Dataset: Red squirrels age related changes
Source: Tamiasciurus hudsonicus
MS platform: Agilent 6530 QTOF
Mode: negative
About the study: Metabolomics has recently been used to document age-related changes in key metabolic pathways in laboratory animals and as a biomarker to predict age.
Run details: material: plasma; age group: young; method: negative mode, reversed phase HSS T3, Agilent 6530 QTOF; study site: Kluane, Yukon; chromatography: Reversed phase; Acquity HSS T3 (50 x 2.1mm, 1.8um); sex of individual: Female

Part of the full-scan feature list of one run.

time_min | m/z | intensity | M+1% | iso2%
22.88 | 764.615 | 2.8e3 | - | -
22.88 | 879.663 | 2.8e3 | - | -
22.88 | 517.335 | 2.8e3 | - | -
22.88 | 592.405 | 2.6e3 | 61 | -
22.88 | 383.106 | 2.6e3 | - | -
22.88 | 722.437 | 2.5e3 | - | -
22.88 | 372.144 | 2.4e3 | - | -
22.88 | 688.435 | 2.3e3 | 71 | -
22.88 | 424.149 | 2.3e3 | - | -
22.88 | 651.536 | 2.3e3 | - | -
22.88 | 132.942 | 2.3e3 | - | -
22.88 | 805.658 | 2.2e3 | 65 | -
22.88 | 131.047 | 2.2e3 | - | -
22.88 | 450.165 | 2.1e3 | 48 | -
22.88 | 645.421 | 2.1e3 | - | -
22.88 | 661.523 | 2.0e3 | - | -
22.88 | 726.398 | 2.0e3 | - | -
22.88 | 338.155 | 1.9e3 | - | -
22.88 | 153.868 | 1.9e3 | - | -
22.88 | 863.580 | 1.8e3 | - | -
22.88 | 256.379 | 1.8e3 | - | -
22.88 | 412.126 | 1.7e3 | - | -
22.88 | 401.163 | 1.7e3 | - | -
22.88 | 891.617 | 1.6e3 | 58 | -
22.88 | 728.400 | 1.6e3 | 58 | -
22.88 | 659.408 | 1.6e3 | - | -
22.88 | 652.535 | 1.6e3 | - | -
22.88 | 363.209 | 1.5e3 | - | -
22.88 | 941.634 | 1.4e3 | - | -
22.88 | 584.469 | 1.4e3 | - | -
22.88 | 435.299 | 1.3e3 | - | -
22.88 | 660.403 | 1.3e3 | - | -
22.88 | 706.411 | 1.3e3 | - | -
22.88 | 654.390 | 1.3e3 | - | -
22.88 | 724.428 | 1.2e3 | - | -
22.88 | 441.242 | 1.2e3 | - | -
22.88 | 642.399 | 1.2e3 | - | -
22.88 | 493.331 | 1.2e3 | - | -
22.88 | 898.657 | 1.2e3 | 77 | -
22.88 | 708.417 | 1.2e3 | - | -
